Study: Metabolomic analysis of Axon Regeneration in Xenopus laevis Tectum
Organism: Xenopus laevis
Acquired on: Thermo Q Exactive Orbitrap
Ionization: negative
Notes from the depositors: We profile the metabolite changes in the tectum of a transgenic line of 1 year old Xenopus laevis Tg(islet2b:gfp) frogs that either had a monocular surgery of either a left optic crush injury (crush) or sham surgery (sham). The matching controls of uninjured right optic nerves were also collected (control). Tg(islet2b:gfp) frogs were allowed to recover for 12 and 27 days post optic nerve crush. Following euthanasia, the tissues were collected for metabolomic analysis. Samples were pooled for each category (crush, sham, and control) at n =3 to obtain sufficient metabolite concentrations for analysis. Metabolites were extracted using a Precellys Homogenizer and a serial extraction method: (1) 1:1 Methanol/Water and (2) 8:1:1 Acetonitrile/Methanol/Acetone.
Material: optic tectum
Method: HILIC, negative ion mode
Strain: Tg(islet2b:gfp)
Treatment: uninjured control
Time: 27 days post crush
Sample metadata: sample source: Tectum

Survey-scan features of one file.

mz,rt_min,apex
293.1764,2.63,1.1e4
518.0749,2.63,1.1e4
405.2050,2.63,1.1e4
309.1019,2.63,1.1e4
224.0773,2.63,1.0e4
379.1089,2.63,1.0e4
423.2081,2.63,1.0e4
177.8649,2.63,1.0e4
130.0501,2.63,9.4e3
87.7199,2.63,8.9e3
368.0846,2.63,8.6e3
409.1920,2.63,8.2e3
82.9529,2.65,3.8e4
88.0028,2.65,2.1e4
112.9873,2.66,1.1e4
174.0959,2.70,1.4e4
123.9011,2.72,3.5e4
158.9903,2.73,1.4e5
144.9909,2.73,2.9e4
178.9766,2.75,4.6e4
352.0730,2.75,1.8e4
190.9280,2.77,1.1e5
189.8576,2.79,1.9e5
221.8004,2.79,1.5e5
223.7984,2.79,1.2e5
186.0015,2.79,1.1e5
235.9261,2.79,7.9e4
225.7956,2.79,7.4e4
138.8592,2.79,6.5e4
214.8798,2.79,4.8e4
146.9378,2.79,2.9e4
125.8993,2.79,2.3e4
222.8298,2.79,2.2e4
227.7937,2.79,2.1e4
224.8268,2.79,2.0e4
216.8768,2.79,1.3e4
125.8981,2.79,1.3e4
309.9587,2.79,1.2e4
141.8672,2.79,1.2e4
180.8777,2.79,1.1e4
207.9183,2.79,1.1e4
188.9327,2.79,1.0e4
225.8972,2.79,1.0e4
244.8070,2.79,9.9e3
127.8963,2.79,9.3e3
126.8800,2.79,8.2e3
273.8276,2.79,8.0e3
248.9606,2.82,1.5e4
163.8463,2.82,8.4e3
193.8152,2.84,2.5e5
189.8577,2.84,2.5e5
157.8717,2.84,2.1e5
174.0941,2.84,1.7e5
207.8365,2.84,1.6e5
139.0011,2.84,1.4e5
148.0066,2.84,1.4e5
205.8394,2.84,1.4e5
178.8150,2.84,1.4e5
82.9530,2.84,1.2e5
156.0560,2.84,1.1e5
176.8168,2.84,1.1e5
138.8593,2.84,1.0e5
172.0822,2.84,1.0e5
345.1840,2.84,9.3e4
241.7579,2.84,8.0e4
159.8687,2.84,6.8e4
135.0749,2.84,6.7e4
135.9702,2.84,6.7e4
158.8461,2.84,6.5e4
164.0041,2.84,6.2e4
84.0079,2.84,6.2e4
386.0752,2.84,6.2e4
243.7555,2.84,5.8e4
191.0001,2.84,5.5e4
231.9317,2.84,5.4e4
209.8335,2.84,5.0e4
203.7988,2.84,4.9e4
328.1284,2.84,4.8e4
128.9586,2.84,4.5e4
256.8221,2.84,4.4e4
180.8991,2.84,4.3e4
105.0182,2.84,4.0e4
441.6818,2.84,4.0e4
105.9594,2.84,3.9e4
439.6851,2.84,3.9e4
138.0047,2.84,3.7e4
300.0971,2.84,3.7e4
170.8703,2.84,3.5e4
180.8130,2.84,3.4e4
239.7603,2.84,3.2e4
181.8371,2.84,3.1e4
253.8270,2.84,3.1e4
191.8547,2.84,3.0e4
443.6791,2.84,3.0e4
224.8034,2.84,3.0e4
185.8653,2.84,2.6e4
220.8142,2.84,2.6e4
172.1098,2.84,2.6e4
172.0647,2.84,2.4e4
172.8672,2.84,2.2e4
245.7525,2.84,2.2e4
129.9748,2.84,2.1e4
134.0463,2.84,2.0e4
179.8398,2.84,2.0e4
287.1519,2.84,1.8e4
118.0136,2.84,1.8e4
175.1178,2.84,1.8e4
265.8513,2.84,1.8e4
437.6880,2.84,1.8e4
94.9240,2.84,1.7e4
172.0769,2.84,1.6e4
277.1310,2.84,1.5e4
263.1154,2.84,1.3e4
165.0186,2.84,1.3e4
121.9121,2.84,1.3e4
418.0814,2.84,1.3e4
258.9162,2.84,1.2e4
260.8164,2.84,1.2e4
249.0995,2.84,1.2e4
252.1090,2.84,1.1e4
179.9023,2.84,1.1e4
107.9847,2.84,1.1e4
166.0039,2.84,1.1e4
267.8484,2.84,1.1e4
144.8929,2.84,1.0e4
87.7221,2.84,1.0e4
218.0989,2.84,9.8e3
182.8962,2.84,9.3e3
203.8442,2.84,9.2e3
221.0819,2.84,8.1e3
236.0808,2.84,7.6e3
172.0909,2.86,9.5e4
90.9964,2.87,3.2e4
88.0028,2.87,2.4e4
159.0655,2.87,1.0e4
433.2363,2.87,8.4e3
316.9483,2.89,8.2e3
170.9435,2.93,1.2e4
135.0749,2.96,1.7e5
75.0075,2.96,1.4e5
102.9557,2.96,6.4e4
119.9460,2.96,5.1e4
121.9431,2.96,2.3e4
116.9275,2.96,2.1e4
121.0034,2.96,1.6e4
259.8164,2.98,1.8e5
82.9529,2.98,1.7e5
156.0558,2.98,1.6e5
88.0028,2.98,1.5e5
207.8363,2.98,1.2e5
146.9651,2.98,3.9e4
163.8388,2.98,3.7e4
256.8221,2.98,3.6e4
173.1077,2.98,3.3e4
253.8270,2.98,3.3e4
218.0877,2.98,3.3e4
178.9769,2.98,2.3e4
167.9312,2.98,2.2e4
245.9474,2.98,2.1e4
261.1440,2.98,1.9e4
90.9868,3.01,2.2e5
90.9793,3.01,2.0e5
172.0944,3.01,3.4e4
133.0397,3.01,2.5e4
87.7212,3.05,6.9e4
137.0905,3.05,6.7e4
117.0546,3.05,6.1e4
158.9777,3.05,4.4e4
164.1016,3.06,1.9e5
130.0500,3.06,1.2e5
160.0221,3.06,1.0e5
287.0783,3.06,5.7e4
231.0709,3.06,4.8e4
180.8780,3.06,4.2e4
91.0278,3.08,2.2e5
157.8702,3.08,1.7e5
164.0040,3.08,1.7e5
172.0822,3.08,1.7e5
190.9999,3.08,1.2e5
178.8797,3.08,1.1e5
392.1927,3.08,9.6e4
241.7579,3.08,8.1e4
300.0969,3.08,8.0e4
243.7553,3.08,7.6e4
93.0090,3.08,7.2e4
305.9634,3.08,5.8e4
321.1030,3.08,5.7e4
220.0975,3.08,5.1e4
182.9880,3.08,4.4e4
265.1483,3.08,4.0e4
139.0010,3.10,2.2e5
189.8574,3.10,2.1e5
87.7185,3.10,7.1e4
166.8324,3.10,6.5e4
89.0232,3.12,2.3e5
161.8416,3.12,6.1e4
129.0183,3.12,4.3e4
381.1604,3.13,1.7e5
135.9700,3.13,1.5e5
172.0795,3.13,9.2e4
